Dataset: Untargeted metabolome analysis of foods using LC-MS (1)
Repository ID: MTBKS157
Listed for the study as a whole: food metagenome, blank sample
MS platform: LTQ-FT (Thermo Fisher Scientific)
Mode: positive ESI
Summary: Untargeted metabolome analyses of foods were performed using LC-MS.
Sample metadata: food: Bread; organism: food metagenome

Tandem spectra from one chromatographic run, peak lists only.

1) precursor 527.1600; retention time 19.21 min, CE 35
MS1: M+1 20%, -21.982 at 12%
365.155[100], 347.158[47], 467.214[25], 509.207[11],
275.162[7], 468.218[2]

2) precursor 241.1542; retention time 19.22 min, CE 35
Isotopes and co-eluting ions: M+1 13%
196.089[100], 128.025[20], 144.045[14], 83.894[12],
213.190[8], 223.033[6], 168.107[4], 157.996[3]

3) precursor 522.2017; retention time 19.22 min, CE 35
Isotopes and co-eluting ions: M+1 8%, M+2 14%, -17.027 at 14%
325.027[100], 486.801[86], 510.908[59], 505.019[44],
504.373[32], 508.076[31], 417.772[20], 474.141[20],
440.653[18], 502.397[17], 343.033[15], 503.762[13],
374.132[7], 501.775[7]

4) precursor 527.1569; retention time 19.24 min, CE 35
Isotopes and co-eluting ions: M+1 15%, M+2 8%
365.211[100], 347.195[36], 467.238[22], 509.299[8],
407.255[5], 275.192[5], 437.277[4], 518.192[3],
184.984[3], 366.163[2]

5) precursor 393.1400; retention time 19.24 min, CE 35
231.107[100], 347.197[48], 302.990[12], 375.081[7],
381.117[6], 280.822[4], 362.031[3], 289.170[3],
383.897[3], 148.956[2], 280.183[2], 375.707[2],
275.239[2]

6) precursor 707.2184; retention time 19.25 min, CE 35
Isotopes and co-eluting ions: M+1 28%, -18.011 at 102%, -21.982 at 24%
365.219[100], 662.690[8], 545.420[6], 617.373[4],
496.519[2], 611.222[2]

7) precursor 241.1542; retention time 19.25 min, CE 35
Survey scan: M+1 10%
196.167[100], 128.086[25], 143.998[18], 213.170[11],
84.028[8], 168.028[6], 223.062[6], 98.058[3]

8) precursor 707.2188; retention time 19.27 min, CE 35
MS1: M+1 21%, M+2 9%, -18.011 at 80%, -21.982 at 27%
365.192[100], 508.523[6], 203.133[5], 561.589[4],
461.307[4], 339.105[4], 545.407[3], 589.142[3],
557.899[2], 483.371[2], 688.266[2]

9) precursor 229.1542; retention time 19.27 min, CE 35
142.065[100], 169.972[20], 69.978[8], 123.994[8],
211.039[6], 125.924[2]

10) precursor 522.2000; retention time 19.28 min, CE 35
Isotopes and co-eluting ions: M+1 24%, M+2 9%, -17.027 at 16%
486.706[100], 504.588[69], 325.124[51], 512.234[25],
342.654[22], 403.692[18], 288.713[12], 505.371[9],
485.385[9], 503.534[8], 275.211[8], 460.490[7],
500.173[7], 293.181[6]

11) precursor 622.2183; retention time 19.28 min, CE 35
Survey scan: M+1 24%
476.190[100], 489.281[9], 314.215[6], 472.236[3],
390.165[2], 588.059[2]

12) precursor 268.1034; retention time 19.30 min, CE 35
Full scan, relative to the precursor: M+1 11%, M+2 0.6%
135.972[100]

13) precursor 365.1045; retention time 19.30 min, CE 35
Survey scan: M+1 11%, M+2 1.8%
305.188[100], 203.046[96], 347.178[90], 275.059[21],
185.122[9], 245.115[5], 247.195[4], 334.902[2],
289.093[2], 265.069[2]

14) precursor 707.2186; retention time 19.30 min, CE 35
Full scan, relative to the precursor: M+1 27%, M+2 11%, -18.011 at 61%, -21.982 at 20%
365.204[100], 558.584[6], 527.619[3], 674.350[3],
536.361[2], 555.282[2]

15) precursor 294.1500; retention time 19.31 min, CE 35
276.222[100]

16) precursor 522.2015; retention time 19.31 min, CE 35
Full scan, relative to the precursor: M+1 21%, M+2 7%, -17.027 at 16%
486.831[100], 324.940[46], 505.172[31], 504.483[30],
485.824[18], 450.891[9], 360.297[7], 288.862[7],
396.213[5], 503.357[5], 343.262[5], 500.914[5],
483.952[5], 441.455[5]

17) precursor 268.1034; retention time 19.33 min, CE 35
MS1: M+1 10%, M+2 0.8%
135.963[100]

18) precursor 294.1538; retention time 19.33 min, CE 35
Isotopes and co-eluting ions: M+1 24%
276.197[100]

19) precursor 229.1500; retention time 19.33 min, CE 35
141.981[100], 169.858[14], 69.936[9], 210.991[7],
123.993[7], 113.996[4]

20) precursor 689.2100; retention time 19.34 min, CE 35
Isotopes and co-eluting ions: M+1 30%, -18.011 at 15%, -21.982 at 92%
527.308[100], 509.246[26], 629.346[26], 347.202[21],
671.411[10], 365.249[9], 630.444[7], 622.477[6],
510.130[4], 467.482[4], 517.159[3], 608.380[3],
599.272[3], 528.546[3]

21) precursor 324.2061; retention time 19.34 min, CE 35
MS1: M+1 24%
268.223[100], 305.986[6], 212.193[4], 234.040[3]

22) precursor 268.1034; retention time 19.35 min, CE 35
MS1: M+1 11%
136.013[100]

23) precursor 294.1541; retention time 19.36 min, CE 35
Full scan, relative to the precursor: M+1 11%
276.209[100]

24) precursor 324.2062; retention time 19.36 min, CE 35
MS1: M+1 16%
268.184[100], 305.944[4]

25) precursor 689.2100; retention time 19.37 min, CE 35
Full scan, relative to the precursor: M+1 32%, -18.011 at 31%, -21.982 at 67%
527.385[100], 509.287[43], 629.265[35], 347.086[23],
365.268[21], 630.394[7], 528.460[6], 670.938[5],
467.357[4], 672.416[4]

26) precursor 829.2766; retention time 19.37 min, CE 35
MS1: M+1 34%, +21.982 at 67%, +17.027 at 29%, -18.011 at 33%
735.894[100], 646.469[26], 683.433[8]

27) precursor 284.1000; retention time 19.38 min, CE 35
151.962[100], 266.268[6]

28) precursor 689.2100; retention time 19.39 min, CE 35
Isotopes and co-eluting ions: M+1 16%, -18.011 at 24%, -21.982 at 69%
527.308[100], 509.266[35], 347.260[30], 365.199[26],
629.365[24], 630.496[7], 671.606[5], 467.369[2],
670.987[2], 599.500[2], 672.538[2]

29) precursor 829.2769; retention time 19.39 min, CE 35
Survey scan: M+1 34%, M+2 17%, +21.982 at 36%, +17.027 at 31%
762.942[100], 811.688[58], 785.924[13]

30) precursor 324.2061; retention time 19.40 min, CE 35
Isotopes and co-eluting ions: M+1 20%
268.250[100], 212.116[2]
